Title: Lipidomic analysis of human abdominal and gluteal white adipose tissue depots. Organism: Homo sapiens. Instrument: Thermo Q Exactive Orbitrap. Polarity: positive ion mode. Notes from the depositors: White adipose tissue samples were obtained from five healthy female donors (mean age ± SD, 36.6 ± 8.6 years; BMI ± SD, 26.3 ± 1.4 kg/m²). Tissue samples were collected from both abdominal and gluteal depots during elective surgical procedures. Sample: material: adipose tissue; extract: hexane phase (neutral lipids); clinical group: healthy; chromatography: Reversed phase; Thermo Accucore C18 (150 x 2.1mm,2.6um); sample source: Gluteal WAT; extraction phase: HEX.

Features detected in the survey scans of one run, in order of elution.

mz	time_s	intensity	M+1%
792.7088	1333	4.3e5	-
327.0087	1333	3.8e5	-
286.2383	1333	3.0e5	-
291.2535	1333	2.5e5	-
337.2737	1333	2.2e5	-
885.7287	1336	1.2e6	-
872.8090	1336	9.6e5	-
937.7457	1336	7.9e5	-
537.5255	1336	6.7e5	-
327.0786	1336	5.0e5	-
329.0056	1336	4.3e5	-
550.4913	1336	3.5e5	-
369.1258	1336	2.7e5	-
865.7195	1338	1.2e6	-
874.8235	1338	8.9e5	54
564.5069	1338	2.9e5	-
552.4120	1341	5.6e5	-
419.3161	1341	2.8e5	-
820.7775	1343	9.5e5	63
886.7333	1343	5.7e5	-
378.2492	1343	5.3e5	-
993.7664	1343	5.2e5	-
284.3317	1343	3.8e5	-
664.4579	1343	3.5e5	-
328.2484	1343	3.3e5	-
380.3382	1343	2.8e5	-
822.7924	1346	1.3e6	58
970.8825	1346	1.1e6	91
392.2883	1346	7.0e5	-
399.2514	1346	2.5e5	-
544.4585	1349	4.1e5	-
556.4424	1349	3.9e5	-
424.3641	1349	3.7e5	-
860.7698	1349	3.1e5	-
968.8577	1351	4.5e5	-
584.5253	1354	5.7e5	-
976.8866	1357	1.0e6	59
904.5804	1359	4.9e5	-
865.7690	1362	5.6e5	-
605.4699	1367	4.0e5	-
601.5210	1367	3.5e5	-
489.3992	1367	2.7e5	-
614.4846	1370	3.9e5	-
590.5602	1370	3.3e5	-
581.5432	1372	4.0e5	-
879.1099	1372	3.8e5	-
950.8751	1375	6.4e5	-
380.3378	1375	3.0e5	-
970.8818	1378	1.5e6	71
313.2742	1378	7.2e5	-
1019.7442	1378	7.0e5	80
941.7280	1378	6.6e5	-
968.7479	1378	5.9e5	-
575.5044	1378	5.4e5	-
452.3229	1380	9.5e5	-
589.5560	1380	7.6e5	-
839.7495	1380	4.6e5	-
922.7908	1380	4.3e5	-
1045.7632	1380	3.1e5	-
361.2226	1383	1.6e6	-
942.8484	1383	6.6e5	-
1008.8944	1383	6.4e5	58
865.7675	1383	3.1e5	-
996.8965	1383	2.4e5	-
848.8091	1386	1.5e6	70
853.8746	1386	1.3e6	-
845.7993	1386	1.1e6	61
1153.0131	1386	6.8e5	84
591.5363	1386	5.6e5	-
592.5397	1386	4.6e5	-
517.4306	1386	4.0e5	-
1179.0275	1386	3.9e5	97
969.7488	1386	3.2e5	-
753.6434	1386	2.2e5	-
488.3592	1386	1.9e5	-
917.7982	1386	1.8e5	-
853.7216	1388	1.3e6	-
926.7469	1388	1.1e6	-
853.7374	1388	9.6e5	-
1126.9939	1388	8.1e5	91
853.9158	1388	4.9e5	-
942.7369	1388	4.8e5	-
915.7177	1388	4.7e5	-
619.5673	1388	4.1e5	-
891.7859	1388	3.7e5	-
640.4635	1388	3.3e5	-
924.8540	1388	3.1e5	-
523.4729	1388	3.0e5	-
918.7535	1391	9.5e5	-
939.7790	1391	8.3e5	66
991.7910	1391	6.7e5	81
993.7339	1391	4.6e5	-
408.3694	1391	2.8e5	-
540.4482	1391	2.6e5	-
314.2776	1391	1.7e5	-
370.2958	1391	1.6e5	-
874.8241	1394	1.4e6	53
876.8381	1394	1.3e6	-
949.8206	1394	8.1e5	73
596.4382	1394	5.8e5	-
565.5205	1394	3.0e5	-
429.3738	1394	2.6e5	-
585.5297	1394	2.4e5	-
291.1957	1394	2.0e5	-
759.2226	1394	1.5e5	-
537.5243	1396	1.4e6	34
819.7810	1396	1.0e6	67
1031.8230	1396	7.3e5	62
591.5717	1396	5.7e5	42
959.7827	1396	5.4e5	-
887.7485	1396	4.5e5	-
368.4256	1396	3.3e5	-
943.8522	1396	2.7e5	-
401.2172	1396	1.9e5	-
252.1891	1396	1.4e5	-
979.8101	1399	1.3e6	65
862.7871	1399	8.0e5	-
339.2899	1399	7.8e5	-
958.8007	1399	7.1e5	-
593.5510	1399	5.7e5	41
822.7927	1399	4.5e5	-
549.4887	1399	4.2e5	-
792.7092	1399	3.9e5	-
263.2375	1399	2.4e5	-
483.4095	1399	1.7e5	-
965.7776	1401	9.1e5	59
818.7248	1401	5.1e5	-
544.4585	1401	4.4e5	-
834.7565	1401	3.4e5	-
982.7670	1401	2.4e5	-
826.7769	1401	2.4e5	-
460.3642	1401	1.7e5	-
1010.9120	1404	1.4e6	74
855.7437	1404	5.8e5	48
584.5262	1404	4.8e5	-
889.8057	1404	3.8e5	-
354.2855	1404	3.0e5	-
768.7083	1404	2.6e5	-
284.3317	1404	2.1e5	-
273.1854	1404	1.7e5	-
754.6546	1404	1.6e5	-
828.7152	1404	1.5e5	-
640.5849	1404	1.5e5	-
794.7244	1407	7.6e5	60
796.7389	1407	5.6e5	55
966.8887	1407	4.8e5	-
636.5574	1407	3.8e5	-
565.5528	1407	3.5e5	-
659.5978	1407	2.6e5	-
766.6933	1407	2.4e5	-
767.6594	1407	2.1e5	-
335.1256	1407	2.1e5	-
267.1722	1407	1.8e5	-
810.7535	1407	1.7e5	-
1038.9816	1409	2.7e5	-
453.3262	1409	2.5e5	-
414.2703	1409	2.3e5	-
946.8298	1409	2.1e5	-
624.8481	1409	2.1e5	-
681.4849	1409	1.6e5	-
876.8387	1412	1.4e6	74
815.7491	1412	9.6e5	59
631.5670	1412	7.4e5	39
1102.9969	1412	7.1e5	68
639.5767	1412	4.5e5	-
793.7642	1412	3.2e5	-
808.7400	1412	2.5e5	-
257.1903	1412	1.9e5	-
750.6252	1412	1.6e5	-
425.1354	1412	1.4e5	-
739.6287	1412	1.4e5	-
1155.0278	1415	1.5e6	73
933.7424	1415	8.5e5	-
1073.7909	1415	7.8e5	82
995.7828	1415	7.7e5	-
1022.7923	1415	6.4e5	64
1141.7899	1415	5.7e5	65
933.7148	1415	4.4e5	-
1160.9863	1415	3.9e5	-
419.2480	1415	3.7e5	-
989.9306	1415	2.6e5	-
1107.9516	1415	2.1e5	-
304.1548	1415	1.8e5	-
686.2030	1415	1.6e5	-
633.5831	1417	1.4e6	47
932.9919	1417	1.3e6	59
933.9470	1417	1.2e6	-
1004.9166	1417	5.8e5	67
819.7289	1417	3.3e5	-
1131.7556	1417	2.5e5	-
1187.0020	1417	2.2e5	-
1036.9256	1417	2.0e5	78
340.2932	1417	1.5e5	-
283.2270	1417	1.4e5	-
1129.0127	1420	1.5e6	77
1181.0453	1420	8.8e5	80
604.5396	1420	7.3e5	-
291.2535	1420	3.0e5	-
586.5423	1420	2.5e5	-
337.2741	1420	1.9e5	-
439.3830	1420	1.8e5	-
947.8373	1420	1.3e5	-
893.7962	1423	1.2e6	58
977.8521	1423	7.1e5	-
1133.9675	1423	5.5e5	57
824.8075	1423	4.9e5	66
967.8916	1423	3.7e5	-
420.3330	1423	2.9e5	-
919.8128	1423	2.2e5	-
270.2147	1423	1.8e5	-
696.5800	1423	1.6e5	-
942.8859	1425	1.4e6	73
998.9122	1425	1.2e6	95
968.8991	1425	5.3e5	61
863.7906	1425	4.8e5	-
1159.9823	1425	4.7e5	-
845.7442	1425	3.2e5	-
268.2122	1425	1.6e5	-
647.4584	1425	1.5e5	-
1064.7700	1428	2.8e5	-
674.4125	1428	2.6e5	-
565.5680	1428	2.3e5	-
404.3016	1428	2.1e5	-
544.4223	1428	1.9e5	-
582.5103	1428	1.5e5	-
371.3270	1428	1.5e5	-
1115.7692	1431	6.1e5	68
452.3956	1431	3.4e5	-
1183.7567	1431	3.3e5	54
1105.0032	1431	1.9e5	-
906.9711	1433	1.5e6	58
1047.7808	1433	1.0e6	75
969.7642	1433	8.5e5	69
978.9077	1433	8.1e5	59
996.7801	1433	8.1e5	56
906.9971	1433	6.9e5	-
438.3799	1433	6.0e5	-
794.7966	1433	3.0e5	-
1037.7526	1433	3.0e5	-
1105.7374	1433	3.0e5	61
1132.7577	1433	2.0e5	-
545.4617	1433	2.0e5	-
627.5397	1433	1.6e5	-
647.3844	1433	1.4e5	-
516.4273	1436	1.1e6	-
911.7103	1436	3.3e5	-
1169.0428	1436	3.0e5	85
637.5614	1436	1.6e5	-
307.1907	1436	1.4e5	-
867.7795	1438	8.9e5	69
362.2261	1438	3.0e5	-
903.7478	1438	1.6e5	-
700.2555	1438	1.5e5	-
314.2775	1438	1.3e5	-
591.5723	1444	9.1e5	43
967.8110	1444	4.8e5	51
873.8284	1444	3.4e5	-
300.2173	1444	1.4e5	-
736.6104	1444	1.3e5	-
1143.0270	1446	3.6e5	63
838.7843	1446	2.1e5	-
572.4895	1446	1.9e5	-
993.8728	1449	1.5e6	26
579.5360	1449	1.2e6	49
923.8037	1449	8.9e5	80
953.7783	1449	8.8e5	-
977.8518	1449	6.7e5	85
921.8280	1449	4.0e5	50
611.5458	1449	2.9e5	-
952.8898	1449	2.4e5	-
256.2640	1449	2.0e5	-
759.2242	1449	1.9e5	-
365.1060	1449	1.5e5	-
1040.9978	1452	3.0e5	92
1009.8468	1452	2.4e5	-
425.1353	1452	2.1e5	-
401.2178	1452	1.6e5	-
1038.9405	1452	1.5e5	-
836.8088	1454	8.8e5	57
1017.8831	1454	6.1e5	75
841.7636	1454	2.9e5	-
942.8863	1457	1.3e6	69
947.8414	1457	5.0e5	55
565.5550	1457	4.5e5	-
847.8124	1457	3.6e5	67
915.7791	1457	3.2e5	60
1067.0124	1457	2.6e5	90
728.5175	1457	2.2e5	-
268.1993	1457	1.5e5	-
1117.0127	1457	1.3e5	-
941.7953	1460	8.3e5	62
968.9026	1460	6.6e5	72
923.7469	1460	2.4e5	68
867.7431	1460	1.4e5	-
433.3322	1460	1.4e5	-
686.2033	1460	1.2e5	-
612.5576	1462	1.2e6	41
1183.0602	1462	7.5e5	87
1188.0157	1462	4.1e5	76
973.8560	1462	2.8e5	-
895.7146	1462	2.4e5	-
993.8144	1462	1.8e5	-
897.7886	1465	1.2e6	-
908.7777	1465	1.1e6	-
905.7599	1465	9.1e5	-
855.7416	1465	7.6e5	-
897.7316	1465	3.8e5	57
1135.9815	1465	3.7e5	-
680.4819	1465	3.5e5	-
904.7560	1465	2.5e5	-
549.4145	1465	1.7e5	-
439.1512	1465	1.6e5	-
770.8518	1465	1.6e5	-
878.8565	1468	4.5e5	70
300.2903	1468	2.7e5	-
343.1320	1468	2.0e5	-
651.8679	1468	1.7e5	-
504.3907	1468	1.6e5	-
682.8075	1468	1.3e5	-
1161.9995	1471	6.3e5	82
960.7941	1471	5.1e5	76
961.8205	1471	2.9e5	-
654.3332	1471	2.7e5	-
558.5110	1471	1.4e5	-
270.2148	1471	1.1e5	-
1157.0434	1473	1.4e6	83
1033.8396	1473	5.3e5	72
357.1476	1473	4.1e5	-
904.8717	1473	3.5e5	60
1105.0108	1473	2.5e5	76
661.6131	1473	2.5e5	-
1016.9555	1473	1.7e5	-
553.4151	1473	1.3e5	-
843.7789	1476	1.3e6	64
1007.8349	1476	8.7e5	72
1005.8838	1476	5.3e5	-
994.8753	1476	3.3e5	-
949.8563	1479	8.9e5	62
436.3430	1479	5.0e5	-
921.8265	1479	4.6e5	61
975.8705	1479	3.7e5	77
1026.9402	1479	1.6e5	-
859.7553	1479	1.2e5	-
970.9164	1481	1.1e6	64
917.8752	1481	8.1e5	-
856.7460	1481	4.1e5	-
365.1062	1481	1.6e5	-
308.2801	1481	1.5e5	-
509.3883	1481	1.3e5	-
852.8403	1484	2.3e5	-
312.3266	1484	1.6e5	-
340.2936	1484	1.5e5	-
582.5106	1484	1.5e5	-
637.5619	1484	1.3e5	-
312.2256	1484	1.3e5	-
1131.0265	1487	7.6e5	77
935.8062	1487	3.7e5	-
371.1633	1487	3.2e5	-
1136.9881	1487	2.7e5	-
431.9181	1487	1.6e5	-
610.5418	1489	6.4e5	-
605.5518	1489	3.1e5	-
997.7975	1489	2.1e5	-
829.7258	1489	1.7e5	-
890.8555	1495	8.3e5	62
895.8109	1495	5.1e5	53
383.2048	1497	1.4e6	21
1171.0594	1497	2.7e5	75
270.2797	1497	1.8e5	-
1019.8991	1500	1.3e6	75
946.8761	1500	3.7e5	-
995.8413	1500	3.3e5	74
1185.0764	1500	3.1e5	82
1040.9594	1500	3.1e5	69
760.2201	1500	1.4e5	-
253.1803	1500	1.3e5	-
1069.0281	1503	4.8e5	85
1006.8875	1503	3.3e5	-
1091.0104	1503	2.6e5	79
1190.0314	1503	1.6e5	-
626.8460	1506	1.3e5	-
922.8809	1511	1.1e6	65
929.7952	1511	8.5e5	63
970.9178	1511	7.0e5	62
1160.0640	1511	4.3e5	45
1043.0137	1511	3.4e5	65
975.8721	1511	3.3e5	87
1164.0144	1511	2.9e5	82
607.5677	1511	1.9e5	-
493.1231	1511	1.1e5	-
709.8269	1511	1.1e5	-
897.8257	1514	1.2e6	58
927.8347	1514	4.0e5	-
969.8262	1514	2.1e5	-
895.7733	1514	1.2e5	-
531.4090	1514	1.0e5	-
920.8630	1522	4.1e5	74
925.8111	1522	1.9e5	-
452.2348	1522	1.1e5	-
1009.8571	1525	1.5e6	65
